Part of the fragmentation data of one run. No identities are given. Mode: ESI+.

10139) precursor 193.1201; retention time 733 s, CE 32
mz,intensity
56.965,10
72.937,22
84.960,100
115.007,14
116.963,24
128.957,12
132.958,34
133.017,30
146.968,25
160.952,17
161.012,94
164.980,12
178.966,13
179.023,33

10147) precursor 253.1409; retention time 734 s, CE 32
mz,intensity
72.937,10
80.948,10
84.960,77
98.984,21
163.007,15
175.010,14
178.977,12
221.153,34
224.934,16
238.873,14
238.945,30
239.038,38
253.137,100

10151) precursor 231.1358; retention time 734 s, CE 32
mz,intensity
84.959,57
173.010,18
174.902,18
183.911,17
184.949,19
185.006,21
185.096,80
187.016,26
192.912,28
199.023,58
201.026,19
202.963,19
203.017,39
217.032,100

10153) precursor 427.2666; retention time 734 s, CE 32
mz,intensity
80.949,1
281.045,1
415.378,1
427.267,100

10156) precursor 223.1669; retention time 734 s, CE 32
mz,intensity
73.047,8
84.960,37
149.024,9
164.989,12
173.049,15
183.000,6
191.003,13
191.104,12
194.998,6
207.033,93
207.074,7
209.014,46
213.010,15
223.170,100

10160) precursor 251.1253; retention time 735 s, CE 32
mz,intensity
56.965,13
80.948,16
84.959,34
98.984,50
99.080,21
161.012,45
173.011,76
188.970,40
206.978,72
218.980,35
219.058,23
223.064,100
236.991,40
241.075,61

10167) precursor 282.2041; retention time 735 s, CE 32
mz,intensity
84.959,2
197.889,1
223.068,1
225.115,2
236.875,1
243.127,2
250.116,2
250.178,100
253.880,2
269.106,3
282.206,63

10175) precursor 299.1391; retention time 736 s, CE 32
mz,intensity
84.960,5
225.101,5
239.117,4
240.127,5
254.849,4
255.860,5
257.125,3
271.142,6
272.862,4
281.052,4
285.031,5
285.155,5
285.862,4
299.139,100

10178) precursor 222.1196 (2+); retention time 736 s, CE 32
mz,intensity
62.636,2
84.960,6
131.003,3
164.010,2
169.097,2
175.976,2
176.095,2
207.033,6
209.012,3
213.114,2
222.117,11
224.992,3
225.043,100
227.022,9

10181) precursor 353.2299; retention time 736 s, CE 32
mz,intensity
54.117,76
71.105,77
71.477,78
154.301,93
199.664,100

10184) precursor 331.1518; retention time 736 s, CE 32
mz,intensity
57.070,16
72.937,20
98.985,47
201.082,17
239.228,15
255.103,17
296.958,15
331.147,100

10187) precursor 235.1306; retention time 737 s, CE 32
mz,intensity
84.960,3
179.069,8
189.042,5
207.054,4
235.129,100

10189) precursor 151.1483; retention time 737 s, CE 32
mz,intensity
56.942,14
72.937,32
74.953,7
84.959,5
86.953,59
88.933,8
88.968,82
89.940,5
90.948,7
102.948,21
104.963,100
118.979,44
122.974,5
136.990,12

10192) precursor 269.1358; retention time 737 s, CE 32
mz,intensity
57.070,9
80.948,8
84.960,20
125.095,15
153.091,17
173.049,17
175.045,12
181.086,11
193.056,8
210.937,20
222.900,13
237.150,12
240.910,12
269.134,100

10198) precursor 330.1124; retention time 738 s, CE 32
mz,intensity
98.984,100
172.617,46
283.102,59

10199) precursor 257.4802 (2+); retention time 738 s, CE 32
mz,intensity
80.948,12
84.960,34
200.014,15
210.951,18
211.963,12
216.914,15
220.442,13
224.918,24
227.449,37
242.930,100
243.012,14
243.092,11
243.934,14
260.940,12

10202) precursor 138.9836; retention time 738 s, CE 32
mz,intensity
53.578,92
57.617,79
61.074,95
111.913,100

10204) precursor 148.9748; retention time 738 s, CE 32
mz,intensity
72.331,9
84.960,100

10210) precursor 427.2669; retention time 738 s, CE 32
mz,intensity
87.085,5
108.782,5
208.886,6
427.271,100

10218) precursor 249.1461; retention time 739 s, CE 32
mz,intensity
58.961,25
99.081,25
152.947,20
156.892,30
170.958,33
174.901,35
184.886,25
188.969,65
192.911,22
202.895,81
202.985,49
220.907,100
220.993,26
249.148,83

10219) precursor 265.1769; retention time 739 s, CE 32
mz,intensity
72.937,23
84.960,65
96.938,20
146.975,36
176.902,37
190.986,28
202.986,75
208.882,25
220.996,100
227.953,50
232.998,48
236.952,26
237.910,56
251.009,44

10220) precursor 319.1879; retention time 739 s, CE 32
mz,intensity
67.935,12
84.938,13
102.948,8
201.866,21
202.873,71
203.879,14
216.889,8
218.868,70
219.873,19
220.884,100
221.885,10
230.865,10
304.944,34
319.191,57

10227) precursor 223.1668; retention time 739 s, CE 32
mz,intensity
73.047,10
84.960,43
133.019,7
149.024,15
164.989,9
173.048,16
191.001,9
191.104,9
207.033,100
207.074,7
208.977,9
209.014,55
213.011,17
223.169,91

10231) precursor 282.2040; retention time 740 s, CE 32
mz,intensity
84.960,3
148.105,2
190.873,1
225.886,2
250.118,2
250.178,100
253.881,4
278.093,1
282.206,70

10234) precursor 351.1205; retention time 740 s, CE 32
mz,intensity
139.016,12
144.993,2
196.976,2
202.873,7
217.018,2
218.868,7
220.884,5
230.868,2
272.984,12
274.979,30
304.944,5
322.958,8
336.939,2
351.122,100

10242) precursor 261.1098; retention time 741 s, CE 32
mz,intensity
84.960,15
133.017,9
135.013,16
153.023,15
183.070,7
186.932,8
201.044,8
201.080,36
214.965,8
219.091,100
229.078,9
233.111,8
237.101,18
247.088,11

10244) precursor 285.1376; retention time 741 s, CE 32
mz,intensity
56.965,3
84.960,30
144.998,14
225.077,5
230.950,5
238.872,14
240.234,17
241.109,7
253.112,26
256.885,11
258.875,6
271.121,100

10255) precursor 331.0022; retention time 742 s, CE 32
mz,intensity
98.984,100
100.989,2
174.992,9
176.989,18
207.102,1
229.083,1
252.997,4
254.995,2
299.153,1

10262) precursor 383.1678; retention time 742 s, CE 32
mz,intensity
92.015,6
121.063,100
123.042,57
135.077,32
137.058,73
151.073,7
164.081,11
179.069,17
196.072,17
219.092,12
229.125,6
245.047,7
253.106,14
350.989,34

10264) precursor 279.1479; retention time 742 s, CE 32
mz,intensity
56.965,2
57.070,3
84.960,6
149.023,11
151.076,2
183.069,13
201.043,2
201.080,36
219.091,100
232.927,4
233.111,12
235.010,2
237.102,18
251.116,3

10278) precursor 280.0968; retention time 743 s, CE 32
mz,intensity
84.960,100
127.886,33
143.882,63
161.892,40
163.907,38
201.082,28
208.904,37
219.093,38
220.095,92
235.892,91
248.073,46
253.906,34
265.937,79
280.095,52

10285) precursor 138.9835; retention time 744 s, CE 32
mz,intensity
50.595,77
57.296,100

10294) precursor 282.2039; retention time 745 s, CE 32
mz,intensity
84.960,4
134.098,2
197.890,2
199.907,2
213.889,2
215.828,2
250.116,2
250.178,100
253.882,4
282.206,63

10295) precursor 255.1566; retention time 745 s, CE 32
mz,intensity
84.960,38
98.984,100
176.987,13
194.997,10
196.921,10
208.978,10
213.008,16
222.993,16
225.046,8
227.032,10
240.941,10
241.003,8
241.050,12
255.159,77

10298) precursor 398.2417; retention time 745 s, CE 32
mz,intensity
99.552,1
398.242,100

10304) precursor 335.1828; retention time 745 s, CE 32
mz,intensity
80.948,3
104.993,7
145.023,3
181.000,5
259.005,7
306.901,3
317.213,3
335.184,100

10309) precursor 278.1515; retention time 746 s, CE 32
mz,intensity
80.948,36
84.960,100
151.076,39
205.988,53
207.876,39
208.883,44
209.886,42

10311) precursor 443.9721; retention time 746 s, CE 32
mz,intensity
69.045,100
376.260,93
398.754,18

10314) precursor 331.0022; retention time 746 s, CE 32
mz,intensity
98.984,100
100.988,2
174.993,9
176.990,18
252.996,3
254.997,2
296.961,1

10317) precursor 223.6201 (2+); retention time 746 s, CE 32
mz,intensity
57.070,3
187.591,2
196.597,1
200.095,2
207.032,4
207.607,90
208.108,18
216.612,100
217.114,21
223.620,10
226.044,8
227.023,4
348.159,3
362.139,1

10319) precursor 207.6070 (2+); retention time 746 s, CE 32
mz,intensity
84.960,63
90.947,35
99.080,44
128.957,38
146.967,69
146.995,52
157.967,33
160.948,37
175.985,39
178.957,100
192.971,97
193.974,30
207.608,47
216.612,85

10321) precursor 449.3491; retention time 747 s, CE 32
mz,intensity
74.097,100
376.260,10
414.208,3

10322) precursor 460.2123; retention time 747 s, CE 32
mz,intensity
349.148,2
414.207,100
432.217,37
446.232,3
460.212,7

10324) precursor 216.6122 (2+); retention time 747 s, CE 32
mz,intensity
95.049,16
99.081,100
161.096,22
186.969,22
188.025,16
188.967,18
189.019,79
189.088,14
189.125,13
202.962,39
207.607,31
209.125,31
209.624,16
216.612,32

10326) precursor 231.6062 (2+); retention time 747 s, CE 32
mz,intensity
57.070,34
143.070,12
183.912,5
215.095,42
215.593,87
216.095,22
217.032,9
224.100,39
224.599,100
225.100,24
231.607,23
360.104,6
364.131,7
378.111,25

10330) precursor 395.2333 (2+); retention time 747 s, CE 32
mz,intensity
57.070,1
98.801,1
98.813,1
207.607,3
216.613,4
275.176,2
302.187,6
303.190,1
378.267,4
387.721,1
395.232,100
414.206,9
415.212,2
432.218,2

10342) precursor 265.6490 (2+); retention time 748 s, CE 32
mz,intensity
202.985,6
207.607,87
208.108,13
216.612,100
217.113,18
219.899,7
220.997,8
223.620,10
227.953,5
232.996,7
236.957,6
237.910,15
251.921,7
265.649,9

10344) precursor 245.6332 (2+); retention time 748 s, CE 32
mz,intensity
81.070,17
87.026,14
142.159,49
183.912,100
199.943,38
200.147,25
201.922,22
203.938,13
207.607,41
213.959,38
216.612,43
217.953,52
229.126,74
231.970,22

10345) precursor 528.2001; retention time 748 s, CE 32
mz,intensity
80.949,2
398.238,5
414.206,100
432.216,38
434.213,21
517.457,2
528.198,30

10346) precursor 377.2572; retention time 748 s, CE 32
mz,intensity
57.070,54
58.073,15
126.056,7
209.129,29
210.133,34
219.132,16
275.176,11
276.178,27
292.204,17
293.204,56
294.188,49
302.188,21
303.190,100
359.249,15

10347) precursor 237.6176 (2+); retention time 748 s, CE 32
mz,intensity
59.266,5
59.273,6
73.047,16
91.057,5
107.052,8
207.033,6
207.071,20
207.607,25
216.612,42
217.114,7
223.064,100
223.621,5
224.065,20
225.079,9

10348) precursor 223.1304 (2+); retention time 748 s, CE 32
mz,intensity
57.070,2
84.960,4
187.593,2
200.099,2
207.032,14
207.607,82
209.014,5
216.612,96
223.130,2
225.043,100
226.044,2
227.023,9
330.153,2
348.160,3

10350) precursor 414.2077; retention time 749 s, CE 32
mz,intensity
98.985,2
101.934,2
302.136,3
302.779,2
379.827,2
414.203,100

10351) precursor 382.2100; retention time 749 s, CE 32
mz,intensity
53.916,76
66.917,79
82.944,83
97.990,75
110.929,84
115.967,79
158.116,79
162.026,86
225.021,93
238.730,100
268.251,88
299.934,83
354.680,79
372.711,86

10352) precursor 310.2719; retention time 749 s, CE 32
mz,intensity
55.055,9
56.965,12
80.948,12
84.960,10
110.976,27
128.987,26
179.082,27
190.874,12
208.884,11
264.171,29
265.073,13
297.035,12
297.103,19
310.273,100

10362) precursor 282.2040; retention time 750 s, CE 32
mz,intensity
84.959,6
197.888,2
225.890,2
250.178,100
250.239,4
253.880,6
264.125,2
264.188,3
282.206,80

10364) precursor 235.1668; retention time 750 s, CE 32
mz,intensity
84.960,77
100.992,41
140.897,39
145.017,43
158.906,28
179.107,28
188.917,31
188.971,30
189.046,83
202.987,36
203.055,34
206.928,75
207.056,100
220.906,39

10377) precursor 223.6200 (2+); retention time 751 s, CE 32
mz,intensity
84.960,15
145.968,9
149.961,9
173.049,10
195.913,8
207.033,38
207.607,17
209.015,13
213.010,7
216.612,31
217.114,7
226.044,100
227.025,49
228.026,9

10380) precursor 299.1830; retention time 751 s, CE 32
mz,intensity
84.960,1
255.861,1
299.183,100

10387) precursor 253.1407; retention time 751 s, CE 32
mz,intensity
80.948,3
84.960,24
98.984,100
99.081,3
163.007,3
175.006,8
197.120,4
206.929,5
221.014,3
221.153,6
224.936,3
225.083,3
238.947,7
240.939,4

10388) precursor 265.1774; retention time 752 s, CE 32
mz,intensity
84.960,49
146.975,27
190.873,24
190.985,22
202.985,62
206.912,25
208.884,30
220.995,100
227.952,72
232.997,47
234.961,28
236.953,36
237.910,37
251.004,39

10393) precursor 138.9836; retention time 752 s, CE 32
mz,intensity
139.074,100

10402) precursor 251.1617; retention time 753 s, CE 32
mz,intensity
80.948,6
84.960,6
98.984,100
99.081,4
161.009,10
173.012,15
174.994,8
188.971,8
191.024,4
206.981,16
218.979,5
219.017,5
219.058,4
236.991,10

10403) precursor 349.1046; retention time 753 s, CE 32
mz,intensity
139.015,24
152.870,4
196.974,7
215.023,6
272.982,88
349.104,100

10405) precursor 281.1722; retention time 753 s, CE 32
mz,intensity
80.948,10
84.960,20
165.089,9
180.887,14
202.896,9
208.884,15
226.893,15
249.147,39
252.887,9
263.164,15
265.025,9
266.925,9
273.923,9
281.172,100

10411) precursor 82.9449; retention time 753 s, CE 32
mz,intensity
55.055,100
56.050,39

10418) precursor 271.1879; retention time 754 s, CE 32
mz,intensity
73.945,1
84.959,2
211.938,1
218.889,1
224.958,2
225.081,2
225.993,1
243.091,5
256.964,1
257.037,2
257.104,1
257.904,1
261.103,1
271.188,100

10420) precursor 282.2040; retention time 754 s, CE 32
mz,intensity
80.949,2
84.959,4
250.178,100
253.882,6
282.207,89

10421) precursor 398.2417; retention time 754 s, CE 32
mz,intensity
99.553,1
398.242,100

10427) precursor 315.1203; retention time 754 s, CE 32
mz,intensity
84.958,3
283.117,3
301.056,9
315.116,100

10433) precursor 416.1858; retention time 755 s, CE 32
mz,intensity
55.935,20
71.929,9
72.938,16
90.948,13
118.943,11
128.964,15
227.038,16
244.039,66
245.048,48
262.050,46
366.149,27
370.199,14
384.166,100
402.168,28

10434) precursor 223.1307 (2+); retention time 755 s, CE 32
mz,intensity
84.960,4
173.050,2
195.000,1
207.032,7
209.014,3
213.011,2
225.043,100
226.043,3
227.024,9

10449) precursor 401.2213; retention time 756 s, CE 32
mz,intensity
80.948,2
196.866,2
218.865,2
223.065,4
237.081,2
239.096,5
241.075,8
255.089,4
259.085,4
333.176,4
351.185,3
369.195,100
387.208,21
401.216,8

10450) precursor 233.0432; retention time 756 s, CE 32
mz,intensity
56.965,6
84.960,20
99.081,10
100.991,9
155.038,30
173.049,84
183.035,6
187.001,7
189.017,10
191.059,15
201.045,100
205.011,17
219.029,28
219.063,7

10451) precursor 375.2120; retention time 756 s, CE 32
mz,intensity
72.940,3
247.091,5
265.105,9
355.202,5
375.214,100

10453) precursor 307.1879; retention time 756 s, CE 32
mz,intensity
80.948,6
84.960,9
202.874,5
212.038,6
220.879,4
222.880,6
235.101,5
247.006,7
261.022,5
261.117,12
265.083,4
278.848,5
279.129,16
307.192,100

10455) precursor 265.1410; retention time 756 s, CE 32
mz,intensity
84.960,57
96.938,30
146.975,37
190.872,33
194.912,27
202.986,64
206.866,31
220.993,100
227.952,62
232.996,69
236.954,41
237.913,47
251.007,61
251.919,30

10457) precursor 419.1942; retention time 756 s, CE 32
mz,intensity
127.120,23
387.167,100
406.066,27

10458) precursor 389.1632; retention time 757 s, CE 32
mz,intensity
94.452,28
142.999,29
389.162,100

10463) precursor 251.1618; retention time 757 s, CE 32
mz,intensity
84.960,7
98.984,100
99.080,7
161.012,13
173.012,20
174.993,9
188.971,9
191.021,4
206.980,18
209.117,5
218.980,7
219.018,4
219.057,5
236.993,12

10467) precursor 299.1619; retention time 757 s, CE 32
mz,intensity
59.913,47
84.959,96
154.166,43
254.850,92
255.862,90
272.857,52
273.867,52
281.053,97
283.045,67
285.030,100
285.134,51
285.863,98

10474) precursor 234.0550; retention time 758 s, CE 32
mz,intensity
55.935,29
72.937,36
84.960,38
90.947,23
102.948,19
142.980,24
143.986,15
145.050,87
145.968,13
158.974,19
173.048,24
174.054,66
202.048,100
220.028,23

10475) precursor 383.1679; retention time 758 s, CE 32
mz,intensity
80.947,32
121.062,92
123.042,78
135.078,44
137.057,100
179.068,42
219.222,30
289.111,56
295.089,33
309.061,31
321.137,35
345.012,30
351.147,52
369.159,37

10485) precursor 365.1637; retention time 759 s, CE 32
mz,intensity
221.012,11
239.022,18
247.064,9
257.086,12
265.074,10
275.096,14
293.108,12
295.086,40
303.127,19
313.097,19
321.137,43
333.136,9
336.932,14
351.149,100

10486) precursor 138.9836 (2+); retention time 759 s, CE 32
mz,intensity
53.280,81
60.981,74
66.311,81
100.944,100
126.354,86
164.618,79

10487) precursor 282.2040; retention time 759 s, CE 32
mz,intensity
84.960,5
104.071,2
197.891,2
206.017,2
250.133,2
250.179,100
250.238,5
253.882,4
282.208,70

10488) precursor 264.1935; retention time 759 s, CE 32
mz,intensity
72.937,3
84.959,3
96.938,3
146.976,3
208.885,2
220.999,2
251.007,2
264.195,100

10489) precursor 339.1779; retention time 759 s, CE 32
mz,intensity
62.982,100
75.083,11
82.944,10
163.008,15
199.109,10
202.873,31
218.867,23
220.882,28
293.031,13
304.942,19
310.929,44
311.048,58
322.950,30
325.073,10

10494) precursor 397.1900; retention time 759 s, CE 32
mz,intensity
171.846,10
189.874,10
269.074,12
295.085,16
297.068,10
303.126,13
321.140,24
322.387,11
339.141,13
351.147,100
369.161,40

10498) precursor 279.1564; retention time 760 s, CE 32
mz,intensity
72.937,14
80.948,21
84.959,35
149.023,100
190.873,15
208.884,21
217.001,18
232.926,40
233.071,25
235.009,25
237.176,68
250.849,16
250.932,19
265.026,18

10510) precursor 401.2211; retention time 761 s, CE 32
mz,intensity
221.083,4
239.095,12
241.076,3
257.107,9
259.085,2
333.172,3
351.184,2
369.195,100
387.206,38
387.321,1
401.217,5

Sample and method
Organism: Homo sapiens
Mass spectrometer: Thermo Q Exactive HF-X Orbitrap
Material: NIST SRM 1950 blood plasma
Run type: standard
Sample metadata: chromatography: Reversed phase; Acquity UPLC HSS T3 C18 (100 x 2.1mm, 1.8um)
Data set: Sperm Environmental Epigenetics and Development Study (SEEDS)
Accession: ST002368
